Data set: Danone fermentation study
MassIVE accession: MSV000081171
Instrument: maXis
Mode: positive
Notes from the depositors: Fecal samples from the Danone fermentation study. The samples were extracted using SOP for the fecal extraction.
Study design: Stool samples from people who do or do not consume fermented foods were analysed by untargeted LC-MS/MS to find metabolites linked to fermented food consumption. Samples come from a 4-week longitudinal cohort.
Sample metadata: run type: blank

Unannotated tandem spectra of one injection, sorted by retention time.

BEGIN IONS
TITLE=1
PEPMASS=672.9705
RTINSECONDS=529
80.9366 16
117.0887 18
157.1186 35
195.8147 25
215.1385 18
215.1600 24
240.1586 18
264.1836 46
293.2007 21
337.1029 23
341.1936 16
349.2611 18
365.1243 16
652.4537 19
669.4414 55
669.6062 35
669.9404 65
670.4528 93
670.5511 26
670.6157 23
670.9537 83
672.9703 100
END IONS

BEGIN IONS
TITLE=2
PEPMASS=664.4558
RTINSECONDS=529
87.0421 100
99.0808 72
115.9670 32
157.1187 40
236.1598 31
241.1067 31
290.7236 32
337.1338 36
371.2397 30
371.2705 39
383.1353 42
384.1425 35
429.3172 33
438.0779 40
455.3115 43
495.2550 45
661.4680 79
661.9489 39
662.4505 93
662.6177 33
662.7589 47
662.9454 32
END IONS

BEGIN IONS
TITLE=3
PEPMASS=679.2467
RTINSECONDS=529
117.0896 4
157.1194 3
262.1788 3
293.2088 3
337.1038 58
338.1095 10
365.1353 100
366.1351 32
367.1335 3
438.2838 4
675.4474 17
675.9505 36
676.4490 17
676.9512 6
677.4026 12
677.4677 4
END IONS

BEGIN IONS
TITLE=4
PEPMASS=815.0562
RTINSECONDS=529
81.0316 19
99.0819 25
117.0905 45
137.1058 17
157.1267 17
159.1384 14
175.1344 42
186.1237 15
305.8713 13
325.2143 16
337.1038 66
338.1024 25
409.7705 13
447.2849 18
496.3369 18
525.3460 18
554.3796 15
795.5425 16
812.0734 21
812.5739 21
813.0815 76
815.0483 100
END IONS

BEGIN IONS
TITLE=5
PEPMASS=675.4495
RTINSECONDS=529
81.0289 4
87.0433 3
99.0788 7
117.0861 3
157.1217 11
175.1318 3
177.1243 5
235.1593 3
264.1811 5
291.2223 4
337.1028 44
338.1005 6
364.7308 4
365.1362 90
365.2166 3
366.1373 9
671.4934 3
671.9598 5
672.9682 17
673.4109 3
673.4843 8
675.4447 100
END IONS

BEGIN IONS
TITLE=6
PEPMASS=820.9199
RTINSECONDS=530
87.0432 21
108.0860 11
117.0899 13
210.1172 10
222.1352 10
233.1760 13
271.1505 9
337.1096 23
351.2273 10
409.2715 10
438.2859 21
447.3008 16
554.8753 11
670.4523 14
737.4814 10
738.5165 17
795.5353 12
816.5668 31
817.0644 100
817.5671 21
818.0688 14
820.9144 38
END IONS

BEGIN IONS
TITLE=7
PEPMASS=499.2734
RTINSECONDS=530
80.9404 10
87.0443 16
101.0687 16
103.0399 11
117.0990 13
121.0111 11
235.1312 8
247.0463 7
284.8118 37
308.1133 9
445.1992 9
455.3098 8
475.4040 9
480.4131 17
496.3055 13
496.4901 8
496.5238 11
496.5709 83
496.8228 8
497.3779 26
497.4231 8
499.2760 100
END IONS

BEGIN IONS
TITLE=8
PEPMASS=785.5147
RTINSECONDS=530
87.0438 48
117.0684 10
184.0706 11
203.1232 13
215.1477 16
287.1865 13
329.1855 13
337.1004 25
341.2014 12
365.1284 27
486.2586 21
694.9017 11
736.2729 10
762.5229 26
763.5279 18
764.0037 12
767.8398 10
782.8585 14
783.0357 47
783.5309 69
783.6238 13
785.5145 100
END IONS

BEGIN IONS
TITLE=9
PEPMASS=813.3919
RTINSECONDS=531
81.0287 13
99.0795 12
115.0735 13
117.0873 16
175.1319 29
186.1204 17
233.1753 12
273.1871 12
291.2156 14
337.1037 100
338.1082 16
351.2248 18
409.2722 12
438.2864 10
447.2946 8
467.3225 8
563.3799 9
582.3906 9
583.3795 15
619.4230 14
679.4751 9
795.5398 9
END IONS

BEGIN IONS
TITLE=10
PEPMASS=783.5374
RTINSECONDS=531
81.0317 18
87.0418 100
117.0896 13
171.1025 10
175.1321 21
229.1420 20
330.2353 11
365.1367 31
415.2352 13
429.8233 11
486.2625 15
628.5198 13
649.4324 11
704.4690 11
707.4594 10
762.5129 17
763.0071 24
779.4431 11
780.1736 11
780.5445 12
781.8856 10
783.5421 62
END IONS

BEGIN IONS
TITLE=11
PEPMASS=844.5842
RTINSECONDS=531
87.0410 10
99.0785 6
155.0891 4
157.1234 5
229.1573 4
233.1726 6
270.2751 4
309.2022 3
365.1326 21
366.1345 5
795.5469 3
807.9938 10
809.2925 4
823.2322 6
840.1465 3
841.2324 6
841.5685 10
841.9255 7
842.0973 9
842.2219 6
842.6083 28
844.5825 100
END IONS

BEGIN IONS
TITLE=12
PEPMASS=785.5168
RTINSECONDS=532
81.0297 5
87.0435 20
99.0789 3
145.0896 2
185.1141 2
200.1209 3
203.1227 3
229.1446 2
233.1796 2
261.1686 3
313.1934 3
316.2031 2
486.2626 3
733.4973 2
763.0111 3
781.5614 3
782.5681 2
782.9478 3
783.0361 37
783.4664 3
783.5405 43
785.5167 100
END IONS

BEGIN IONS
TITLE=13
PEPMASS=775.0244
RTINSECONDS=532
81.0293 8
87.0429 100
88.0446 6
117.0884 16
145.0742 6
175.1341 10
184.0700 6
200.1225 13
203.1272 12
229.1456 12
258.1628 9
261.1701 10
273.1868 7
287.6888 8
365.1403 6
436.3589 6
579.9119 5
679.4746 6
720.6685 6
771.0038 7
772.0193 6
772.6053 6
END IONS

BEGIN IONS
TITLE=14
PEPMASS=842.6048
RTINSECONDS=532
99.0802 24
115.0722 22
117.0891 84
186.1062 24
206.1319 22
266.1777 19
273.1874 26
328.0334 19
337.0999 42
351.2604 18
365.1363 62
389.2658 22
603.4073 20
680.4720 18
756.9849 21
822.2539 27
834.0952 27
839.6898 23
840.1302 19
840.9064 27
841.0934 30
842.5941 100
END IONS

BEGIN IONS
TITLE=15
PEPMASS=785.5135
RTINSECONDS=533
87.0423 13
99.0804 2
115.0743 2
117.0924 2
145.0848 2
200.1195 3
203.1293 3
258.1644 2
259.1700 2
417.2516 3
733.4948 3
762.5121 4
763.0117 6
763.5067 2
766.5078 2
781.8600 2
782.4966 2
783.0369 47
783.1862 3
783.4366 2
783.5416 37
785.5145 100
END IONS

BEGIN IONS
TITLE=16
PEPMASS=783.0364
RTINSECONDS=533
87.0427 61
117.0905 6
184.0725 8
200.1221 13
203.1244 11
229.1415 15
291.2088 9
316.2025 11
337.0964 7
365.1287 7
545.3633 8
581.4153 8
733.4839 11
739.5126 7
762.5103 17
763.0187 18
763.5134 10
779.1881 7
779.5309 13
780.5555 18
781.0657 19
783.0383 100
END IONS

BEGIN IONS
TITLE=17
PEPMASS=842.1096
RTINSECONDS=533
87.0435 18
117.0902 90
244.1657 25
273.1932 13
273.2322 12
291.2139 16
308.2400 13
331.2037 12
337.1092 22
389.2556 18
447.3141 19
505.3315 12
541.4269 11
545.3738 11
603.4066 13
790.5941 12
795.5353 11
838.5857 16
839.2451 14
839.5974 22
840.1078 15
842.1036 100
END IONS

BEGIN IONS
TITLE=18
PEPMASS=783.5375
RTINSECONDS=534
81.0301 6
87.0428 65
145.0852 8
200.1186 6
203.1303 17
229.1409 13
233.1735 11
258.1626 10
287.1829 6
365.1325 8
470.3357 6
589.3550 6
733.4918 9
734.4963 5
762.5148 31
763.0059 18
763.5152 5
780.1976 6
780.5516 18
781.0620 12
781.5660 10
783.5387 100
END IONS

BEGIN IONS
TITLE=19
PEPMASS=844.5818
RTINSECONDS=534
99.0803 2
117.0891 5
157.1009 2
175.1333 4
186.1236 3
233.1821 2
291.1985 3
292.2213 2
302.2094 2
337.1056 2
757.5098 2
758.0036 2
808.0073 2
837.6536 2
841.0820 4
841.5724 4
841.6589 2
841.9102 2
842.0450 2
842.1071 13
842.6064 18
844.5848 100
END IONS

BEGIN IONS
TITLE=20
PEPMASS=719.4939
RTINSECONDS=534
87.0420 4
99.0782 7
117.0887 7
134.0915 4
137.1035 7
157.1178 5
175.1319 11
206.1361 6
229.1428 5
233.1753 12
264.1937 4
284.8143 3
291.2092 3
302.2260 3
322.2300 3
323.2171 4
365.1398 4
554.1885 4
646.4083 4
715.5328 4
717.0204 10
719.4958 100
END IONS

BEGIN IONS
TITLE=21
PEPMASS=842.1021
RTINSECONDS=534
101.0921 10
117.0899 54
175.1315 43
244.1657 22
273.1877 12
284.8137 13
365.1353 18
507.8456 11
545.3697 15
617.5067 11
677.4457 11
680.4630 10
720.4994 10
756.9948 10
792.0256 11
796.5455 11
822.5629 13
822.9105 12
839.5947 11
839.9216 24
840.2750 13
842.1088 100
END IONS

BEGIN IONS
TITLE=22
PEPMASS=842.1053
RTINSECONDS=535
81.0295 8
87.0421 11
99.0782 8
101.0941 7
117.0873 18
175.1328 20
215.1402 6
233.1758 8
244.1654 7
273.1899 9
291.2130 6
292.2170 8
337.1058 16
365.1366 8
487.3199 7
795.5414 7
834.1038 8
838.6339 6
839.1996 7
839.2528 6
839.5782 7
842.1063 100
END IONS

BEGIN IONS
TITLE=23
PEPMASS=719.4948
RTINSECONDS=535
87.0435 7
99.0779 7
108.0861 7
117.0897 17
156.1150 3
157.1206 12
175.1107 5
175.1304 14
176.1392 4
206.1378 11
215.1489 4
233.1745 9
255.1565 3
367.2717 4
546.1448 3
651.9529 3
715.8182 3
716.5411 3
717.0247 19
717.4522 3
717.5297 9
719.4989 100
END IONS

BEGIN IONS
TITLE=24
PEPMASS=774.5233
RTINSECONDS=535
87.0420 100
101.0938 15
117.0897 18
145.0874 10
157.1070 12
175.1325 18
186.1220 13
200.1218 21
203.1311 23
229.1423 25
244.1620 11
258.1596 9
261.1746 12
283.2587 12
284.7100 20
291.2231 12
319.2165 15
476.2885 13
515.3114 12
531.9100 12
770.5227 10
772.5256 14
END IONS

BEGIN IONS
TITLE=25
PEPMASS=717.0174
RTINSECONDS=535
81.0363 27
87.0432 36
99.0798 100
148.1179 27
157.1233 87
175.1336 30
177.1158 38
206.1145 27
233.1866 27
264.1820 36
337.0966 37
342.9485 31
371.2366 40
379.8542 29
429.2803 28
466.3006 30
603.4047 28
679.4594 44
709.5131 29
713.4662 31
714.5420 33
717.0103 89
END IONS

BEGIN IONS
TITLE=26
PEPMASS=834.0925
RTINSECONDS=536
81.0284 12
87.0419 9
99.0796 16
115.0707 14
117.0906 100
157.1041 10
157.1289 14
175.1317 64
176.1298 10
186.1225 44
215.1463 48
233.1730 31
244.1685 21
270.7047 7
273.1865 30
291.2170 16
292.2226 7
331.2310 13
349.2580 24
357.7740 8
389.2495 7
510.3200 7
END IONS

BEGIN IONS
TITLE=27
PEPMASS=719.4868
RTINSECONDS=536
81.0281 5
87.0426 13
97.0645 5
99.0794 25
117.0882 22
118.0926 5
157.1218 22
166.1249 5
175.1311 10
195.1475 5
215.1538 5
224.1722 5
233.1782 9
235.1333 4
295.1953 4
302.2141 6
344.8920 4
599.4315 4
641.3990 4
717.0093 23
717.5142 14
719.4907 100
END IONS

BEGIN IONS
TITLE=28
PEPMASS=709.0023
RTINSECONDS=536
99.0783 6
117.0887 8
155.8680 4
157.1218 8
206.1398 5
215.1640 7
235.1581 4
365.1357 100
366.1376 21
429.2788 4
682.4568 4
704.9789 6
705.4653 14
705.7980 6
705.9786 7
706.4844 7
706.8063 4
706.9788 4
707.4623 4
707.4969 6
END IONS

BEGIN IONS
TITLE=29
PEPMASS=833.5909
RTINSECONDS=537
81.0307 14
99.0799 12
101.0951 10
115.0720 11
117.0900 100
157.1241 9
175.1315 43
186.1239 17
215.1427 16
233.1495 8
233.1756 39
244.1667 16
270.7133 9
273.1855 24
276.8489 6
302.2089 13
314.2095 9
331.2257 13
337.1070 8
407.3001 9
447.3038 10
738.5118 6
END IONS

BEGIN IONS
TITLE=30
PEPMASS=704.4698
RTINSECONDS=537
87.0423 6
99.0803 6
115.0721 4
123.0918 4
157.1225 19
177.1125 5
206.1346 7
206.2511 4
233.1688 7
235.1628 7
273.2082 6
353.3051 4
359.2136 6
365.0898 5
365.1341 100
366.1360 11
416.3153 5
487.3305 5
701.3849 7
701.9902 37
702.4955 13
704.4669 95
END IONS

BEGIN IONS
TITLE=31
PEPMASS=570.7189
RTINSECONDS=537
87.0417 4
117.0886 9
163.0725 7
175.1306 7
185.1149 4
215.1424 5
244.1704 8
282.2863 6
283.2852 10
284.2934 8
311.3152 6
312.3192 10
365.1396 8
434.7882 5
448.2933 4
487.0196 5
524.3546 6
527.3473 8
567.5687 8
568.5321 6
568.5773 15
570.7193 100
END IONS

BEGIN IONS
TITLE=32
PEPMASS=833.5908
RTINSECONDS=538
99.0773 7
101.0946 12
115.0752 13
117.0891 100
159.1416 8
175.1321 51
185.1177 8
186.1166 7
215.1428 30
233.1765 26
234.1802 12
244.1638 8
255.1525 8
291.2128 17
302.2104 14
331.2318 14
331.7293 7
389.2666 8
447.2933 9
487.3187 8
534.3774 9
830.0559 9
END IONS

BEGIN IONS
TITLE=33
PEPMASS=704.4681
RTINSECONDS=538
81.0291 5
99.0784 12
148.0890 5
157.1208 19
175.1348 7
206.1420 10
215.1693 6
229.1987 4
235.1581 5
264.1837 5
337.1056 6
354.2386 5
365.1356 98
366.1387 15
371.1039 6
677.4508 5
681.4642 7
701.4487 5
701.9832 27
702.3656 4
702.4932 19
704.4672 100
END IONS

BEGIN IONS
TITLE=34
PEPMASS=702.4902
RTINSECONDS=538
115.0734 12
135.0793 8
157.1187 17
177.1162 8
207.1476 8
209.1516 8
337.1075 33
364.9320 8
365.1333 100
375.8605 8
389.2956 8
436.3236 8
624.5676 8
652.4509 14
676.4442 10
681.4480 11
698.9578 27
699.4704 52
699.9753 41
700.3950 9
700.4857 26
702.4815 46
END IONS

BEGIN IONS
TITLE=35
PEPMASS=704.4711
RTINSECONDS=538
80.0534 3
80.9494 3
99.0802 5
142.9496 3
186.1271 3
190.9068 4
206.1410 7
215.1679 7
233.1541 3
233.1750 6
265.1874 3
337.1023 9
365.1353 64
366.1365 9
371.2349 4
489.3260 3
601.3837 3
604.8235 3
682.4587 5
702.0037 17
702.4948 18
704.4702 100
END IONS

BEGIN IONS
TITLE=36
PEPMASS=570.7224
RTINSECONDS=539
81.0323 16
133.0852 8
244.1622 11
250.7774 7
281.9008 9
282.2774 28
283.2834 45
284.2898 21
299.2965 9
301.3312 7
310.3105 19
311.3105 62
311.3423 13
312.3215 17
313.3172 17
328.3495 11
329.3351 8
365.1311 9
404.9521 8
563.3000 8
567.5689 87
570.7179 100
END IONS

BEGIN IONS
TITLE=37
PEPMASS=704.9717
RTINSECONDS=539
99.0803 17
101.0593 5
117.0901 11
157.1211 11
170.0874 4
175.1311 9
184.0691 5
206.1398 6
233.1717 6
241.1639 4
264.1864 8
265.1589 4
328.2142 5
337.1097 10
365.1333 100
366.1359 27
367.2726 5
650.7173 4
681.4642 8
701.9941 24
702.4953 20
704.9706 76
END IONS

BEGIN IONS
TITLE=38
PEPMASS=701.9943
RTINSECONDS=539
99.0789 32
117.0892 21
157.1216 34
184.0710 18
264.1774 20
283.0279 17
313.2003 15
365.1354 78
416.3086 16
429.2899 19
473.2652 16
570.2132 17
661.4445 19
698.4544 100
698.6417 23
698.9571 51
699.4644 81
699.6068 15
699.9759 68
700.2682 18
700.4929 37
702.0001 50
END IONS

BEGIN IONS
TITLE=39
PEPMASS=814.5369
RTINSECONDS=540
87.0425 21
99.0822 8
101.0916 6
117.0894 26
159.1377 7
234.1787 5
258.1648 6
331.2271 5
337.1058 10
409.2638 7
418.2891 6
447.2908 7
467.8200 6
496.3297 9
525.8623 6
679.4705 5
763.0051 5
791.5234 6
792.0205 12
812.0551 33
812.5683 28
814.5384 100
END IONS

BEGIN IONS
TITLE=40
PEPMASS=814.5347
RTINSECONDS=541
81.0301 3
87.0422 19
99.0777 6
101.0933 6
115.0743 4
117.0901 12
157.1202 3
175.1303 3
200.1226 5
229.1436 3
287.1801 3
305.8708 3
337.0996 3
389.2619 4
447.2881 3
554.3751 4
587.5547 6
762.5189 4
791.5314 7
812.0594 35
812.5618 41
814.5365 100
END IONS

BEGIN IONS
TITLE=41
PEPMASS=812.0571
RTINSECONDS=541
81.0295 20
87.0428 40
101.0929 12
117.0898 17
157.1216 13
175.1339 16
195.1501 12
203.1223 11
215.1472 14
337.0980 15
409.2717 14
438.2899 16
445.2809 15
447.2967 15
587.5538 21
621.4301 13
679.4581 12
791.5215 25
808.5549 13
809.5859 33
810.0887 15
812.0573 100
END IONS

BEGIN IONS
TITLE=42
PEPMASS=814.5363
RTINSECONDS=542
81.0292 4
87.0428 16
99.0798 3
117.0919 5
175.1332 4
203.1283 4
229.1425 3
233.1775 5
316.2035 2
365.1385 5
409.2640 3
438.3014 3
447.2971 2
587.5377 3
763.0076 3
791.5341 7
792.0441 3
795.5378 3
812.0584 31
812.4849 3
812.5600 36
814.5356 100
END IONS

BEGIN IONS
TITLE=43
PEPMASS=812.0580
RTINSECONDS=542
87.0424 75
99.0786 16
117.0898 18
157.1202 9
159.1350 13
175.1334 9
195.1529 10
203.1283 18
305.8781 9
364.2562 10
365.1337 27
447.2928 21
563.3832 10
603.3936 9
621.4223 11
679.4581 10
791.5288 23
792.0368 18
792.5325 22
809.5754 26
810.0831 20
812.0613 100
END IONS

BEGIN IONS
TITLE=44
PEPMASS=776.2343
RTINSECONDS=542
87.0434 14
117.0861 20
167.0517 15
175.1291 18
223.0606 21
224.0613 19
225.0417 31
226.0487 19
285.0107 29
299.0620 26
355.0701 100
356.0707 22
357.0659 23
359.0335 56
371.0994 94
372.0900 17
373.1022 21
429.0880 20
445.1120 19
446.1226 15
503.1046 16
773.5357 15
END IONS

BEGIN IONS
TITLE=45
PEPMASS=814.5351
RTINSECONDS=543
87.0421 14
99.0775 5
117.0900 4
145.0866 2
157.1211 2
175.1314 3
203.1276 2
215.1447 3
229.1412 3
233.1656 2
258.1606 2
267.1751 3
302.2085 3
337.1068 3
554.3699 3
737.5157 2
791.5316 8
792.0318 6
792.5389 3
812.0575 41
812.5605 41
814.5358 100
END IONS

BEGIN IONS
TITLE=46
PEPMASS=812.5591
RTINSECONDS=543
81.0297 21
87.0429 59
99.0763 8
115.0744 8
117.0908 17
175.1323 11
200.1253 16
203.1297 8
233.1721 9
273.2023 12
417.2475 16
438.7917 11
475.2817 7
612.4151 7
762.5245 9
791.5360 34
792.0303 35
792.5413 19
809.5736 23
810.0783 27
810.5596 11
812.5585 100
END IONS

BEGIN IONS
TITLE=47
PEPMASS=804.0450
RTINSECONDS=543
81.0294 9
87.0425 100
89.0523 6
99.0786 7
101.0951 15
108.0851 6
115.0719 7
117.0881 12
137.1077 6
145.0842 15
157.1183 10
166.1292 12
175.1329 14
203.1266 17
229.1409 13
233.1769 8
259.8557 5
313.1988 6
316.2083 8
484.3634 5
745.1828 5
763.4825 5
END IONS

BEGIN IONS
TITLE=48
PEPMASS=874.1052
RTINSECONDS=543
117.0901 12
131.0327 9
175.1264 7
331.1736 4
337.1055 5
365.1425 5
429.2864 5
438.2854 4
447.8268 4
533.2559 9
545.3606 10
592.2675 8
593.2793 11
679.4429 4
698.9525 5
822.2357 5
871.1299 21
871.6274 21
872.1137 10
872.1613 9
872.5782 15
874.1061 100
END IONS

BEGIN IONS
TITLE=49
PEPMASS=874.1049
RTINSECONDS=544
101.0950 4
115.0716 9
117.0903 4
131.0326 3
175.1354 6
186.1228 4
215.1479 3
233.1760 5
244.1677 4
273.2007 3
287.1837 4
337.1102 3
533.2785 3
587.5480 5
593.2617 6
594.2814 4
738.5626 3
871.1226 35
871.6287 23
872.1303 18
872.6008 23
874.1050 100
END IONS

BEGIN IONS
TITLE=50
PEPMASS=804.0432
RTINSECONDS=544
81.0299 13
87.0428 100
99.0783 7
108.0845 9
115.0734 15
117.0891 48
157.1232 17
166.1263 15
175.1322 30
200.1214 26
203.1270 24
215.1469 9
229.1367 11
233.1732 18
261.1677 14
287.1811 9
291.2205 7
371.2338 7
475.2751 10
797.5630 7
800.5444 11
802.5385 10
END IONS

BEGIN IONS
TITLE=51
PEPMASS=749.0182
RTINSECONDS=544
87.0402 17
99.0789 13
117.0906 21
157.1230 18
166.1087 7
177.1188 8
186.1239 8
206.1378 9
215.1446 8
233.1716 17
291.2155 8
351.2149 10
630.9432 8
738.5123 8
744.8510 9
745.1812 47
745.5129 41
745.8438 31
746.1929 9
746.5364 10
747.4910 12
749.0197 100
END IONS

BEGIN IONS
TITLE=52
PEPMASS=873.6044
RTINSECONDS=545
101.0942 3
115.0740 2
117.0902 13
155.1457 2
157.1211 3
175.1297 3
233.1723 3
291.2300 3
337.1075 4
533.2479 3
535.2600 2
592.2557 3
593.2658 4
594.2776 5
604.4316 3
737.5034 3
795.5504 2
870.6126 2
871.1262 15
871.6281 23
872.0925 6
873.6039 100
END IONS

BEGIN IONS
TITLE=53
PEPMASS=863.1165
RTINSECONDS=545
87.0435 11
117.0886 100
131.0357 14
157.1217 13
159.1335 11
175.1317 54
186.1263 41
233.1728 28
234.1832 13
244.1656 56
255.1583 15
273.1860 13
291.2159 17
302.2137 14
371.2400 16
465.3521 15
737.4946 17
778.0594 13
853.5712 18
860.5828 13
861.2559 19
861.6010 16
END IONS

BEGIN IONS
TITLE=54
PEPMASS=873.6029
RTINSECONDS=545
117.0905 5
157.1044 2
175.1325 6
186.1241 4
233.1714 3
244.1675 2
273.1849 2
291.2114 2
337.1042 2
467.3100 2
487.3300 2
533.2450 3
534.2559 2
592.2687 2
593.2673 5
594.2731 2
862.5992 1
870.1121 3
870.6410 2
871.1249 24
871.6294 26
873.6031 100
END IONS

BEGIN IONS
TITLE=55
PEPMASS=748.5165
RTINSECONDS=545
87.0428 11
99.0795 7
117.0908 15
137.1025 6
157.1186 11
166.1206 6
175.1308 6
195.1492 7
206.1387 7
229.1396 6
233.1755 13
244.1589 6
291.2251 7
487.3323 6
505.3333 11
744.8414 17
745.1818 62
745.5116 38
745.8538 33
746.0455 14
746.5515 7
748.5125 100
END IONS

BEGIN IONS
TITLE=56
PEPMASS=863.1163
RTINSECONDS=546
81.0293 20
87.0417 14
117.0893 100
175.1333 81
186.1250 64
215.1404 27
233.1710 45
234.1838 13
244.1655 31
255.1603 13
273.1842 54
291.2241 20
292.2198 16
331.2112 14
360.2517 16
418.2996 14
447.3170 13
487.3159 15
563.3705 13
639.1491 14
853.6079 17
859.6148 13
END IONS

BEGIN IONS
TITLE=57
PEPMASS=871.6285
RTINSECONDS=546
87.0446 11
115.8886 8
117.0886 35
175.1337 33
233.1760 13
255.1588 8
303.2064 8
305.8592 7
331.2074 7
371.2323 8
389.2463 10
467.8085 8
505.3323 8
533.2530 26
592.2681 34
593.2807 31
594.2836 13
785.5179 13
868.6428 15
869.1340 14
870.1078 15
871.6214 100
END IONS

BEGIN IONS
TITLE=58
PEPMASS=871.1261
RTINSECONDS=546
117.0884 42
173.1208 14
175.1327 50
186.1240 12
273.1968 14
291.2182 10
305.8672 12
389.2415 14
505.2244 10
525.3396 13
533.2552 31
534.2639 11
577.2637 11
587.5413 16
592.2674 23
593.2761 62
594.2670 16
737.5215 11
843.5848 13
862.6075 19
869.1371 11
871.1281 100
END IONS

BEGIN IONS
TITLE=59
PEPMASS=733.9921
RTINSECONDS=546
87.0409 13
99.0789 24
108.0845 8
117.0905 11
157.1165 12
175.1331 11
195.1490 9
197.1165 9
215.1525 18
235.1591 13
264.1894 26
337.1056 13
349.2704 9
447.3031 10
524.8492 11
525.3466 10
710.5002 13
710.9891 11
731.0114 25
731.5115 50
732.0117 15
733.9920 100
END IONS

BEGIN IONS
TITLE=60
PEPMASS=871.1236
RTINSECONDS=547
81.0288 6
99.0800 8
117.0900 28
157.1024 7
175.1327 17
176.1337 8
233.1711 14
244.1641 10
273.1837 7
313.1998 8
365.1348 8
389.2564 6
460.2272 7
533.2567 31
534.2625 12
592.2697 16
593.2754 44
594.2777 12
621.4241 10
868.6573 9
869.1456 9
871.1277 100
END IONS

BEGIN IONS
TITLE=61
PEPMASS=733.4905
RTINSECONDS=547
87.0437 17
99.0800 20
108.0836 8
115.0708 8
117.0905 13
118.0928 7
137.1046 11
157.1214 28
158.1259 7
175.1345 10
206.1429 17
235.1576 12
293.2043 7
421.2370 9
563.3853 7
631.4113 8
689.4523 8
710.9647 7
729.5223 7
731.0143 24
731.5162 31
733.4935 100
END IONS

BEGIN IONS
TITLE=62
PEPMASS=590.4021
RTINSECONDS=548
117.0884 3
310.3115 5
587.5476 100
588.5516 42
590.4036 28
END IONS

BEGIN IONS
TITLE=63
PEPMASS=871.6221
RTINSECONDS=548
81.0300 9
101.0969 8
117.0897 29
175.1310 16
186.1223 8
233.1744 9
244.1695 10
291.2149 10
302.7065 8
313.1995 11
389.2564 8
533.2555 32
587.5454 7
592.2704 12
593.2772 54
594.2791 18
595.2873 6
869.1051 6
869.1646 7
869.6674 11
870.1169 12
871.6196 100
END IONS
